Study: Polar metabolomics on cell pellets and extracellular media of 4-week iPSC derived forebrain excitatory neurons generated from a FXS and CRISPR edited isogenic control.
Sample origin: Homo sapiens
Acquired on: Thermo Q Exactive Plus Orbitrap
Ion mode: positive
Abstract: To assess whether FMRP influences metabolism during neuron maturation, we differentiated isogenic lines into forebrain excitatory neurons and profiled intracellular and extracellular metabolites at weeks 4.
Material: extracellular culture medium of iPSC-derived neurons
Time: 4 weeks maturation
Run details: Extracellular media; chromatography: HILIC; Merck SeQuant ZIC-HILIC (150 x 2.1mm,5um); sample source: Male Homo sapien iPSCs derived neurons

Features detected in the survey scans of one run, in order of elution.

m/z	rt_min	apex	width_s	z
298.053	9.01	1.5e5	16	-
186.944	9.01	1.1e5	20	-
120.973	9.01	8.0e4	22	-
237.996	9.01	5.9e4	12	-
160.181	9.01	5.4e4	53	-
184.133	9.01	5.2e4	49	-
136.950	9.01	5.1e4	20	-
234.918	9.01	4.6e4	9	-
245.113	9.01	4.6e4	10	-
237.164	9.01	4.5e4	22	-
220.925	9.01	3.7e4	13	-
137.984	9.03	9.6e4	26	-
257.978	9.03	6.9e4	13	-
309.227	9.03	4.7e4	33	-
226.937	9.03	3.9e4	13	-
311.269	9.03	3.8e4	14	-
144.928	9.06	2.4e5	22	-
180.045	9.06	1.1e5	46	-
219.073	9.06	6.4e4	26	-
302.196	9.06	6.2e4	75	-
165.071	9.06	5.3e4	36	-
429.279	9.06	3.9e4	16	-
234.149	9.06	3.8e4	17	-
130.098	9.06	3.7e4	26	-
104.071	9.08	5.1e5	7	-
128.144	9.08	6.9e4	43	-
320.034	9.08	6.5e4	16	-
168.069	9.08	5.3e4	26	-
251.160	9.08	4.9e4	16	-
96.056	9.08	4.7e4	13	-
89.060	9.08	4.0e4	6	-
286.310	9.08	3.7e4	9	-
403.022	9.11	5.5e4	12	-
163.033	9.11	4.5e4	7	-
178.108	9.11	4.3e4	10	-
154.990	9.11	4.2e4	29	-
192.033	9.13	3.5e5	23	-
235.997	9.13	1.6e5	17	-
200.128	9.13	4.6e4	33	-
208.170	9.13	4.4e4	56	-
89.108	9.15	1.9e5	83	-
220.007	9.15	5.8e4	9	-
212.165	9.15	5.4e4	61	-
314.269	9.15	4.4e4	27	-
365.207	9.15	3.5e4	22	-
146.027	9.18	1.5e5	23	-
345.090	9.18	1.4e5	12	-
111.069	9.18	1.1e5	13	-
394.071	9.18	7.0e4	12	-
142.098	9.18	6.3e4	58	-
238.180	9.18	5.0e4	38	-
88.096	9.18	4.6e4	16	-
105.111	9.18	3.9e4	13	-
209.154	9.18	3.7e4	9	-
108.045	9.18	3.0e4	10	-
165.051	9.20	8.3e4	32	-
286.238	9.20	5.2e4	30	-
166.123	9.20	3.9e4	10	-
280.040	9.23	3.3e5	23	-
156.072	9.23	2.6e5	37	-
450.102	9.23	8.9e4	20	-
158.084	9.23	6.2e4	30	-
241.018	9.23	4.8e4	13	-
145.170	9.23	4.2e4	12	-
154.134	9.23	3.4e4	13	-
82.053	9.25	9.4e4	32	-
214.082	9.25	6.2e4	17	-
179.030	9.25	5.9e4	16	-
201.160	9.25	5.1e4	42	-
243.027	9.25	4.9e4	7	-
188.093	9.25	4.8e4	23	-
195.113	9.25	4.5e4	29	-
156.084	9.27	2.8e5	45	-
671.063	9.27	1.6e5	19	-
413.060	9.27	6.8e4	16	-
259.190	9.27	5.3e4	58	-
284.995	9.27	5.1e4	7	-
311.269	9.27	4.3e4	16	-
181.028	9.27	4.1e4	11	-
256.986	9.27	4.0e4	11	-
241.031	9.30	4.1e5	13	-
249.045	9.30	3.8e5	13	-
427.040	9.30	2.6e5	19	-
190.107	9.30	1.7e5	35	-
235.092	9.30	1.4e5	13	-
271.027	9.30	1.4e5	10	-
263.013	9.30	1.0e5	10	-
289.151	9.30	7.2e4	9	-
474.071	9.30	5.8e4	16	-
865.091	9.30	5.0e4	14	-
115.088	9.30	4.4e4	9	-
185.184	9.30	4.4e4	19	-
113.060	9.30	4.3e4	13	-
286.958	9.30	4.3e4	10	-
187.144	9.30	4.2e4	30	-
223.169	9.30	4.1e4	20	-
111.075	9.32	6.8e5	19	-
455.039	9.32	6.6e5	22	1
433.044	9.32	4.3e5	19	1
649.069	9.32	1.7e5	19	1
111.069	9.32	1.4e5	10	-
198.025	9.32	1.1e5	27	-
152.107	9.32	6.1e4	68	-
150.066	9.32	5.5e4	116	-
294.118	9.32	4.8e4	20	-
263.967	9.32	4.7e4	11	-
297.242	9.32	4.4e4	9	-
168.069	9.32	4.0e4	11	-
260.072	9.35	1.4e5	22	-
120.102	9.35	7.2e4	63	-
110.069	9.35	6.8e4	27	-
411.062	9.37	5.7e5	20	1
142.027	9.37	5.2e5	14	-
254.988	9.37	4.1e5	24	-
164.008	9.37	3.0e5	13	-
471.013	9.37	1.3e5	22	-
241.986	9.37	1.1e5	13	-
402.015	9.37	1.0e5	11	-
156.089	9.37	9.0e4	30	-
205.035	9.37	8.3e4	13	-
220.004	9.37	7.7e4	11	-
627.086	9.37	6.9e4	14	-
164.107	9.37	5.1e4	66	-
120.966	9.37	4.0e4	7	-
104.107	9.39	7.0e5	48	-
136.062	9.39	5.5e5	243	-
122.081	9.39	2.7e5	42	-
185.990	9.39	2.4e5	14	-
351.041	9.39	8.6e4	20	-
110.076	9.39	7.6e4	11	-
176.092	9.39	6.1e4	123	-
428.021	9.39	6.0e4	23	-
149.108	9.39	5.7e4	23	-
274.023	9.39	5.6e4	22	-
380.032	9.39	5.6e4	9	-
201.964	9.39	3.8e4	10	-
398.232	9.39	3.8e4	17	-
449.021	9.42	1.8e5	19	-
665.045	9.42	8.3e4	19	-
258.046	9.42	6.7e4	27	-
315.050	9.42	6.6e4	26	-
163.087	9.42	4.4e4	14	-
217.032	9.44	1.5e5	16	-
156.091	9.44	1.0e5	14	-
110.068	9.44	7.8e4	29	-
189.123	9.44	6.5e4	36	-
117.139	9.44	3.8e4	10	-
104.071	9.46	6.7e5	37	-
232.140	9.46	3.3e5	11	-
332.109	9.46	1.9e5	24	-
358.972	9.46	1.8e5	14	-
263.124	9.46	9.0e4	9	-
221.003	9.46	7.6e4	19	-
187.108	9.46	5.8e4	176	-
258.110	9.46	5.7e4	29	-
372.000	9.46	4.2e4	12	-
133.061	9.46	3.6e4	11	-
411.074	9.49	5.3e4	9	-
436.950	9.49	5.3e4	9	-
173.092	9.49	4.8e4	24	-
213.094	9.49	4.7e4	72	-
478.931	9.49	4.6e4	10	-
71.069	9.49	4.5e4	69	-
226.180	9.49	3.8e4	10	-
356.023	9.51	1.1e5	14	-
531.021	9.51	7.5e4	9	-
262.103	9.51	7.0e4	10	-
553.003	9.51	5.5e4	10	-
279.101	9.51	3.6e4	14	-
412.973	9.54	8.2e4	9	-
156.085	9.54	7.5e4	13	-
378.004	9.54	6.8e4	12	-
193.109	9.54	5.6e4	37	-
185.129	9.54	5.1e4	16	-
314.996	9.54	4.6e4	12	-
286.238	9.54	4.5e4	22	-
282.082	9.56	5.9e5	10	1
298.059	9.56	1.8e5	14	-
434.955	9.56	9.9e4	12	-
264.071	9.56	9.6e4	9	-
245.057	9.56	6.5e4	7	-
182.118	9.56	4.8e4	14	-
142.948	9.58	7.0e5	10	-
223.075	9.58	1.6e5	13	-
319.072	9.58	1.4e5	10	-
304.064	9.58	6.4e4	10	-
336.991	9.58	5.8e4	7	-
341.054	9.58	5.3e4	6	-
429.279	9.58	4.2e4	17	-
161.092	9.58	3.7e4	13	-
252.071	9.61	9.9e4	13	-
388.181	9.61	8.9e4	76	-
190.098	9.61	8.7e4	22	-
316.866	9.61	5.5e4	19	-
160.116	9.61	3.8e4	22	-
357.934	9.63	1.2e5	25	-
278.910	9.63	1.0e5	25	-
112.040	9.63	6.4e4	106	-
178.036	9.63	6.0e4	38	-
203.184	9.63	4.2e4	16	-
